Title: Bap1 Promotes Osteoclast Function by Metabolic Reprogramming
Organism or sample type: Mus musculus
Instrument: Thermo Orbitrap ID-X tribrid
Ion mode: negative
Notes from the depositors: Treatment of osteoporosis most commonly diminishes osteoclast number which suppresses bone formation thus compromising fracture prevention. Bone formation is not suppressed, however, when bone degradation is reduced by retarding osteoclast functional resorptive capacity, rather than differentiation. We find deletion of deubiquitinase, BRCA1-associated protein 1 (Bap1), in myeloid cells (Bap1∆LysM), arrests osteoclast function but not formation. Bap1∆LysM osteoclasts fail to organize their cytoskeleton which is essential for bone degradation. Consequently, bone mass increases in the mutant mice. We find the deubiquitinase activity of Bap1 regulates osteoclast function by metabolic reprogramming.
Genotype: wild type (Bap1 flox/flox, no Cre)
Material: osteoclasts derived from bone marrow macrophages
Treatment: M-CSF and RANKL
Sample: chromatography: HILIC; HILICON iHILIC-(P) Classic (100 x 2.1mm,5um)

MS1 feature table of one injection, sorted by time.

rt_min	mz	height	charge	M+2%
9.94	526.885	4.0e3	-	-
9.94	93.019	3.1e3	-	-
9.94	336.845	3.0e3	-	-
9.94	416.867	2.6e3	-	-
9.94	235.923	2.2e3	-	-
9.94	238.109	1.5e3	-	-
9.94	410.859	1.4e3	-	-
9.97	112.052	2.3e4	-	-
9.97	394.885	6.7e3	-	-
9.97	161.045	3.0e3	-	-
10.00	194.906	2.3e4	-	-
10.00	121.041	1.7e4	-	-
10.00	116.035	1.5e4	-	-
10.00	150.056	3.2e3	-	-
10.00	294.916	1.7e3	-	-
10.03	80.965	9.7e3	-	-
10.07	101.024	1.5e4	-	-
10.10	191.020	3.6e4	-	-
10.10	87.009	1.8e4	-	-
10.13	116.928	2.0e4	-	-
10.13	115.051	1.2e4	-	-
10.13	116.072	1.1e4	-	-
10.13	235.954	3.0e3	-	-
10.13	152.046	1.6e3	-	-
10.13	572.814	1.5e3	-	-
10.16	87.009	1.5e4	1	-
10.16	82.041	7.9e3	-	-
10.16	93.019	4.1e3	-	-
10.16	611.144	1.6e3	-	-
10.19	96.970	3.8e4	-	-
10.19	124.007	3.6e4	-	-
10.19	123.902	2.7e4	-	-
10.19	152.002	1.6e4	-	-
10.19	110.985	1.4e4	-	-
10.19	78.959	1.3e4	-	-
10.19	133.014	5.7e3	-	-
10.19	132.030	5.0e3	-	-
10.19	146.046	4.8e3	-	-
10.19	134.895	1.8e3	-	-
10.23	158.925	1.2e4	-	-
10.23	90.010	6.9e3	-	-
10.23	159.066	2.8e3	-	-
10.23	218.899	1.5e3	-	-
10.26	91.030	1.3e4	-	-
10.26	238.899	2.8e3	-	-
10.26	130.041	2.5e3	-	-
10.29	158.925	2.7e4	-	-
10.29	260.874	1.8e4	-	-
10.29	414.857	3.4e3	-	-
10.29	282.856	2.9e3	-	-
10.29	458.821	2.1e3	-	-
10.29	648.872	1.7e3	-	-
10.29	276.848	1.4e3	-	-
10.32	323.146	5.1e3	-	-
10.32	436.839	4.6e3	-	-
10.32	458.818	2.1e3	-	-
10.35	83.025	3.0e4	-	-
10.35	91.040	1.3e4	-	-
10.35	114.936	4.6e3	-	-
10.35	612.803	1.5e3	-	-
10.39	194.869	1.5e3	-	-
10.42	96.977	5.9e3	-	-
10.45	343.044	3.0e3	-	-
10.48	128.035	3.3e4	-	-
10.48	124.007	2.6e4	-	-
10.48	130.087	2.4e4	-	-
10.48	134.047	2.0e4	-	-
10.48	145.098	1.9e4	-	-
10.48	116.072	1.3e4	-	-
10.48	155.002	1.2e4	-	-
10.48	96.960	9.5e3	-	-
10.48	152.002	9.3e3	-	-
10.48	88.004	8.3e3	-	-
10.48	86.975	8.2e3	-	-
10.48	114.056	7.9e3	-	-
10.48	130.051	7.5e3	-	-
10.48	110.985	7.1e3	-	-
10.48	146.046	5.5e3	-	-
10.48	132.030	5.4e3	-	-
10.48	93.019	4.2e3	-	-
10.48	147.030	4.1e3	-	-
10.48	174.041	2.3e3	-	-
10.48	346.055	1.7e3	-	-
10.48	272.934	1.6e3	-	-
10.48	94.001	1.5e3	-	-
10.48	332.337	1.5e3	-	-
10.48	365.026	1.4e3	-	-
10.51	93.009	3.8e4	1	-
10.51	350.921	2.2e4	-	-
10.51	121.041	1.9e4	-	-
10.51	293.176	1.7e4	-	-
10.51	82.041	1.0e4	-	-
10.51	130.041	2.6e3	-	-
10.51	132.020	2.4e3	-	-
10.51	132.868	2.1e3	-	-
10.51	148.052	1.7e3	-	-
10.55	101.024	1.6e4	-	-
10.55	97.041	9.3e3	-	-
10.55	102.020	6.1e3	-	-
10.55	548.869	4.0e3	-	-
10.55	526.886	3.2e3	-	-
10.55	87.004	2.4e3	-	-
10.55	141.031	2.1e3	-	-
10.55	135.056	1.6e3	-	-
10.58	91.040	1.5e4	-	-
10.61	174.961	3.9e3	-	-
10.61	156.950	2.8e3	-	-
10.61	113.061	2.4e3	-	-
10.68	131.083	3.7e4	1	-
10.68	91.030	1.6e4	1	-
10.71	83.014	1.7e3	-	-
10.74	134.047	2.1e4	-	-
10.74	318.858	1.1e4	-	-
10.74	82.041	8.6e3	-	-
10.74	178.060	6.9e3	-	-
10.74	195.086	4.3e3	-	-
10.74	156.078	3.8e3	-	-
10.74	133.052	1.8e3	-	-
10.74	174.101	1.5e3	-	-
10.77	116.035	1.5e4	-	-
10.77	96.978	6.1e3	-	-
10.77	114.936	4.7e3	-	-
10.77	393.032	2.7e3	-	-
10.77	547.016	2.6e3	-	-
10.77	525.034	2.5e3	-	-
10.77	103.015	2.2e3	-	-
10.77	235.079	1.6e3	-	-
10.77	162.031	1.6e3	-	-
10.80	371.051	3.5e3	-	-
10.83	112.052	2.3e4	1	-
10.83	99.020	1.8e4	-	-
10.83	134.047	1.8e4	-	-
10.83	166.054	1.3e4	-	-
10.83	154.947	8.4e3	-	-
10.83	111.056	3.0e3	-	-
10.83	157.052	2.3e3	-	-
10.83	107.050	2.1e3	-	-
10.83	153.031	2.0e3	-	-
10.83	232.925	1.9e3	-	-
10.87	100.986	2.3e4	-	-
10.87	130.087	2.2e4	-	-
10.87	88.004	9.2e3	-	-
10.87	172.958	8.0e3	-	-
10.87	95.980	7.4e3	-	-
10.87	235.954	6.6e3	-	-
10.87	155.046	3.4e3	-	-
10.87	159.103	1.6e3	-	-
10.90	99.020	2.6e4	-	-
10.90	123.902	2.1e4	-	-
10.90	91.040	1.6e4	-	-
10.90	144.975	1.3e4	-	-
10.93	82.030	6.8e3	-	-
10.93	90.010	6.5e3	-	-
10.93	147.030	4.3e3	-	-
10.93	548.868	4.0e3	-	-
10.93	152.002	3.8e3	-	-
10.93	294.179	3.2e3	-	-
10.93	214.833	2.2e3	-	-
10.93	126.056	2.0e3	-	-
10.96	141.021	4.5e3	-	-
10.96	212.835	2.5e3	-	-
10.96	327.309	1.9e3	-	-
10.96	112.004	1.8e3	-	-
10.96	156.951	1.8e3	-	-
10.99	91.030	1.4e4	-	-
10.99	96.960	8.4e3	-	-
10.99	526.885	2.7e3	-	-
10.99	414.858	2.7e3	-	-
10.99	256.906	2.6e3	-	-
10.99	213.186	1.6e3	-	-
10.99	117.056	1.5e3	-	-
11.03	112.986	3.7e4	-	-
11.03	88.041	2.1e4	-	-
11.03	130.087	2.0e4	-	-
11.03	124.052	1.9e3	-	-
11.03	213.150	1.6e3	-	-
11.06	570.849	3.1e3	-	-
11.06	199.957	1.4e3	-	-
11.09	151.040	1.7e3	-	-
11.09	117.004	1.7e3	-	-
11.12	75.009	2.5e4	-	-
11.12	91.030	1.3e4	-	-
11.12	78.959	7.1e3	-	-
11.12	110.985	3.6e3	-	-
11.12	398.824	3.6e3	-	-
11.15	116.928	1.7e4	-	-
11.15	117.019	7.9e3	-	-
11.15	436.840	2.2e3	-	-
11.15	257.240	1.9e3	-	-
11.15	403.833	1.8e3	-	-
11.19	372.902	1.2e4	-	-
11.19	96.960	1.1e4	-	-
11.19	97.041	9.1e3	-	-
11.19	570.849	2.9e3	-	-
11.19	74.994	2.9e3	-	-
11.19	394.872	1.8e3	-	-
11.19	278.887	1.7e3	-	-
11.19	151.043	1.5e3	-	-
11.22	174.962	2.3e3	-	-
11.22	592.831	2.2e3	-	-
11.25	123.902	2.0e4	-	-
11.25	135.045	9.9e3	1	-
11.25	526.887	2.4e3	-	-
11.25	258.882	1.5e3	-	-
11.28	83.025	3.6e4	-	-
11.28	93.001	2.2e4	-	-
11.28	194.906	2.0e4	-	-
11.28	126.905	9.5e3	-	-
11.28	144.067	3.3e3	-	-
11.28	140.035	2.2e3	-	-
11.28	151.061	2.2e3	-	-
11.28	312.901	1.9e3	-	-
11.28	120.045	1.9e3	-	-
11.32	89.024	3.4e4	-	-
11.32	130.087	2.4e4	-	-
11.32	87.009	1.8e4	-	-
11.32	116.929	1.6e4	-	-
11.32	101.024	1.6e4	-	-
11.32	82.041	1.1e4	-	-
11.32	394.885	7.9e3	-	-
11.32	101.036	3.3e3	-	-
11.32	156.950	2.7e3	-	-
11.32	272.883	2.3e3	-	-
11.32	122.036	1.8e3	-	-
11.32	156.041	1.8e3	-	-
11.32	436.841	1.7e3	-	-
11.35	91.040	1.6e4	-	-
11.35	111.020	9.1e3	-	-
11.35	94.993	4.5e3	-	-
11.38	116.928	1.5e4	-	-
11.38	93.019	3.9e3	-	-
11.38	374.879	2.0e3	-	-
11.41	96.970	1.5e4	-	-
11.41	126.905	8.5e3	-	-
11.41	234.936	6.9e3	-	-
11.41	126.031	4.0e3	-	-
11.41	100.004	2.3e3	-	-
11.44	116.035	1.5e4	-	-
11.44	174.961	3.5e3	-	-
11.44	81.046	3.5e3	-	-
11.44	249.876	1.9e3	-	-
11.44	105.046	1.5e3	-	-
11.48	91.024	1.5e3	-	-
11.51	98.025	2.9e4	-	-
11.51	144.975	2.7e4	-	-
11.51	130.087	2.0e4	-	-
11.54	134.047	1.9e4	-	-
11.54	123.902	1.4e4	-	-
11.54	166.957	1.4e4	-	-
11.54	82.041	9.7e3	-	-
11.54	96.977	5.9e3	-	-
11.54	154.051	2.1e3	-	-
11.54	144.057	1.8e3	-	-
11.57	101.024	1.6e4	-	-
11.57	91.030	1.3e4	-	-
11.57	155.002	1.2e4	-	-
11.57	216.925	1.0e4	-	-
11.57	416.866	6.0e3	-	-
11.57	93.019	3.7e3	-	-
11.57	185.118	2.5e3	-	-
11.57	256.960	2.5e3	-	-
11.57	592.832	2.3e3	-	-
11.57	614.814	1.8e3	-	-
11.57	162.031	1.6e3	-	-
11.57	159.031	1.5e3	-	-
11.61	75.009	2.2e4	-	-
11.61	121.041	1.8e4	-	-
11.61	127.015	7.0e3	-	-
11.61	187.098	3.7e3	-	-
11.61	127.040	2.5e3	-	-
11.61	438.849	2.3e3	-	-
11.61	274.887	2.0e3	-	-
11.61	302.903	1.7e3	-	-
11.61	138.020	1.6e3	-	-
11.64	94.993	5.6e3	-	-
11.67	122.967	4.0e4	-	-
11.67	164.977	3.0e4	-	-
11.67	91.024	1.6e3	-	-
11.70	83.025	3.2e4	-	-
11.73	181.009	2.8e4	-	-
11.77	171.960	2.7e4	-	-
11.77	182.989	2.0e4	-	-
11.77	218.921	8.6e3	-	-
11.77	264.926	2.6e3	-	-
11.80	258.913	3.0e4	-	-
11.80	546.821	2.4e4	-	-
11.80	522.866	2.1e4	-	-
11.80	408.884	2.0e4	-	-
11.80	824.730	1.6e4	-	-
11.80	269.959	1.5e4	-	-
11.80	227.948	1.4e4	-	-
11.80	75.009	1.4e4	-	-
11.80	458.912	1.2e4	-	-
11.80	100.984	1.2e4	-	-
11.80	166.961	1.1e4	-	-
11.80	588.830	1.1e4	-	-
11.80	652.792	1.0e4	-	-
11.80	228.927	8.7e3	-	-
11.80	236.931	8.4e3	-	-
11.80	166.953	8.2e3	-	-
11.80	144.979	7.9e3	-	-
11.80	498.905	7.8e3	-	-
11.80	229.966	6.0e3	-	-
11.80	453.852	5.7e3	-	-
11.80	320.886	4.9e3	-	-
11.80	536.817	4.7e3	-	-
11.80	324.885	4.7e3	-	-
11.80	559.809	4.5e3	-	-
11.80	468.852	4.3e3	-	-
11.80	579.813	4.1e3	-	-
11.80	685.778	3.9e3	-	-
11.80	401.369	3.8e3	-	-
11.80	449.857	3.7e3	-	-
11.80	430.848	3.5e3	-	-
11.80	300.924	3.2e3	-	-
11.80	140.934	3.0e3	-	-
11.80	340.882	3.0e3	-	-
11.80	280.921	3.0e3	-	-
11.80	428.870	1.6e3	-	-
11.82	256.927	3.9e4	-	-
11.82	612.790	3.8e4	-	-
11.82	546.828	3.5e4	-	-
11.82	286.974	3.5e4	-	-
11.82	246.981	3.5e4	1	-
11.82	482.869	3.4e4	-	-
11.82	482.873	3.4e4	-	-
11.82	187.955	3.3e4	-	-
11.82	140.978	2.6e4	-	-
11.82	296.919	2.3e4	-	-
11.82	277.925	2.3e4	-	-
11.82	352.945	2.2e4	-	-
11.82	128.980	2.0e4	-	-
11.82	127.001	1.9e4	-	-
11.82	253.927	1.8e4	-	-
11.82	293.920	1.7e4	-	-
11.82	213.971	1.6e4	-	-
11.82	237.932	1.6e4	-	-
11.82	392.938	1.5e4	-	-
11.82	314.900	1.4e4	-	-
11.82	355.902	1.4e4	1	-
11.82	458.908	1.4e4	-	-
11.82	718.764	1.3e4	-	-
11.82	230.948	1.2e4	-	-
11.82	362.891	1.2e4	-	-
11.82	522.860	1.2e4	-	-
11.82	588.838	1.1e4	-	-
11.82	824.717	1.0e4	-	-
11.82	232.966	1.0e4	-	-
11.82	388.886	1.0e4	-	-
11.82	359.891	9.9e3	-	-
11.82	559.817	9.1e3	-	-
11.82	188.944	8.6e3	-	-
11.82	272.958	8.6e3	-	-
11.82	484.852	8.1e3	-	-
11.82	98.022	8.0e3	-	-
11.82	402.882	7.8e3	-	-
11.82	211.953	7.4e3	-	-
11.82	652.783	7.2e3	-	-
11.82	484.848	7.1e3	-	-
11.82	168.973	7.1e3	-	-
11.82	188.934	6.7e3	-	-
11.82	298.906	6.5e3	-	-
11.82	399.884	6.4e3	-	-
11.82	368.383	6.3e3	-	-
11.82	188.946	5.7e3	-	-
11.82	319.935	5.6e3	-	-
11.82	206.950	5.6e3	-	-
11.82	468.857	5.6e3	-	-
11.82	309.950	5.4e3	-	-
11.82	364.876	5.4e3	-	-
11.82	665.773	5.2e3	-	-
11.82	378.922	5.0e3	-	-
11.82	335.930	5.0e3	-	-
11.82	375.922	4.8e3	-	-
11.82	430.851	4.7e3	-	-
11.82	131.968	4.6e3	-	-
11.82	564.877	3.6e3	-	-
11.82	118.952	3.6e3	-	-
11.82	182.005	2.1e3	-	-
11.85	506.829	3.1e4	-	-
11.85	83.025	2.4e4	-	-
11.85	456.831	2.0e4	-	-
11.85	408.885	1.3e4	-	-
11.85	375.867	1.2e4	-	-
11.85	125.981	1.2e4	-	-
11.85	734.739	1.2e4	-	-
11.85	402.885	9.7e3	-	-
11.85	388.889	9.0e3	-	-
11.85	124.002	8.6e3	-	-
11.85	363.887	8.5e3	-	-
11.85	203.987	8.3e3	-	-
11.85	76.970	8.1e3	-	-
11.85	343.895	7.2e3	-	-
11.85	173.497	7.1e3	-	-
11.85	278.942	6.5e3	-	-
11.85	180.961	6.4e3	-	-
11.85	86.975	6.2e3	-	-
11.85	144.980	5.6e3	-	-
11.85	248.961	4.7e3	-	-
11.85	152.978	3.3e3	-	-
